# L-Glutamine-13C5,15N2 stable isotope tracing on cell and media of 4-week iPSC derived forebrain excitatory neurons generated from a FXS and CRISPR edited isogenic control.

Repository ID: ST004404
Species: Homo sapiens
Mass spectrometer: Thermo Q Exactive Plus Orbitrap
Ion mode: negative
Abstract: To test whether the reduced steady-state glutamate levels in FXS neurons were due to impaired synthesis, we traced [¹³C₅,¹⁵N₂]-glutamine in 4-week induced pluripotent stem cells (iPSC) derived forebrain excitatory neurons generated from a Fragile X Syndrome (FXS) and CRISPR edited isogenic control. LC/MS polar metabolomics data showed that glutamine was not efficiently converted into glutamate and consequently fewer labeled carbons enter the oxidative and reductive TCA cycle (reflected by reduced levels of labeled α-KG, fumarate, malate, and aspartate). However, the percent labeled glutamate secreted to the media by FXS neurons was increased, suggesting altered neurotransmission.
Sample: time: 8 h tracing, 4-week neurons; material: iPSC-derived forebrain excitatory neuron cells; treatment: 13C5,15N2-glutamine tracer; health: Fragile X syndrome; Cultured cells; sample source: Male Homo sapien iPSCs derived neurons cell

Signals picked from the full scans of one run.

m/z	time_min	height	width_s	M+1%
322.069	6.82	7.5e4	13	-
127.039	6.82	6.7e4	37	-
141.018	6.82	6.7e4	23	-
659.200	6.82	6.6e4	11	31
140.034	6.82	6.3e4	36	-
312.110	6.85	1.3e5	11	5
164.115	6.87	7.1e4	32	-
341.109	6.87	6.2e4	28	-
242.041	6.89	2.2e5	13	10
308.013	6.89	1.2e5	8	15
176.071	6.89	8.2e4	39	-
136.076	6.89	7.0e4	30	-
427.086	6.89	6.2e4	11	-
117.055	6.89	5.5e4	30	-
135.970	6.91	8.9e4	36	-
155.946	6.91	7.6e4	16	-
165.019	6.91	7.3e4	30	-
185.111	6.91	6.3e4	39	-
137.986	6.91	6.0e4	14	-
260.039	6.91	5.9e4	9	-
123.901	6.91	5.6e4	7	-
171.040	6.94	6.4e4	12	-
190.072	6.96	2.6e5	14	-
139.014	6.96	8.0e4	13	-
131.083	6.96	6.5e4	6	-
194.939	6.96	6.5e4	14	-
164.082	6.96	5.9e4	9	-
165.077	6.96	5.9e4	7	-
141.030	6.96	5.5e4	12	-
228.932	6.99	6.1e4	11	-
120.065	7.01	2.6e5	14	-
152.072	7.01	1.9e5	13	-
118.050	7.01	1.5e5	16	-
162.959	7.01	1.4e5	16	-
174.954	7.01	1.3e5	20	-
159.040	7.01	8.5e4	10	-
180.957	7.01	6.0e4	9	-
74.992	7.03	1.1e5	32	-
222.098	7.03	1.1e5	12	-
224.094	7.03	5.7e4	14	-
122.967	7.03	5.6e4	14	-
225.089	7.06	1.1e5	4	-
90.970	7.06	1.1e5	36	-
203.093	7.06	8.8e4	13	-
283.030	7.06	8.0e4	13	-
174.067	7.06	7.7e4	4	-
158.071	7.06	7.6e4	12	-
206.070	7.06	6.7e4	12	-
140.045	7.06	6.5e4	4	-
239.105	7.06	6.5e4	4	-
133.013	7.06	6.2e4	13	-
296.102	7.06	4.6e5	12	7
328.046	7.08	4.1e5	3	10
417.155	7.08	3.4e5	4	-
259.074	7.08	2.9e5	3	-
367.106	7.08	1.0e5	9	18
489.035	7.08	9.9e4	4	-
322.069	7.08	9.7e4	4	-
424.120	7.08	8.8e4	4	-
579.209	7.08	7.4e4	4	-
361.008	7.08	6.8e4	12	8
218.104	7.08	5.7e4	9	-
344.102	7.11	2.6e5	4	11
167.020	7.11	1.6e5	12	-
123.901	7.11	7.1e4	13	-
338.004	7.11	2.5e5	6	11
249.016	7.11	5.4e4	7	-
163.024	7.13	4.4e5	19	-
351.067	7.13	2.9e5	6	13
173.082	7.13	1.7e5	14	-
186.020	7.13	1.7e5	7	-
103.002	7.13	1.7e5	17	-
166.034	7.13	1.3e5	16	-
260.980	7.13	1.2e5	7	-
204.031	7.13	1.2e5	9	-
78.918	7.15	4.0e5	14	-
322.058	7.15	1.6e5	6	-
258.982	7.15	1.5e5	6	-
252.884	7.15	1.1e5	12	-
254.882	7.15	8.5e4	13	-
122.035	7.18	5.1e5	7	-
92.024	7.18	4.6e5	7	-
136.051	7.18	4.6e5	9	-
118.040	7.18	4.5e5	14	-
134.035	7.18	4.5e5	7	-
121.051	7.18	4.5e5	14	-
120.056	7.18	4.5e5	9	-
105.045	7.18	4.2e5	9	-
130.040	7.18	4.0e5	7	-
157.051	7.18	4.0e5	9	-
133.051	7.18	3.9e5	9	-
163.062	7.18	3.9e5	9	-
171.067	7.18	3.9e5	9	-
150.066	7.18	3.1e5	9	-
124.051	7.18	3.1e5	7	-
186.078	7.18	3.0e5	9	-
147.067	7.18	3.0e5	9	-
107.024	7.18	2.9e5	6	-
221.997	7.18	2.7e5	8	-
110.035	7.18	2.6e5	6	-
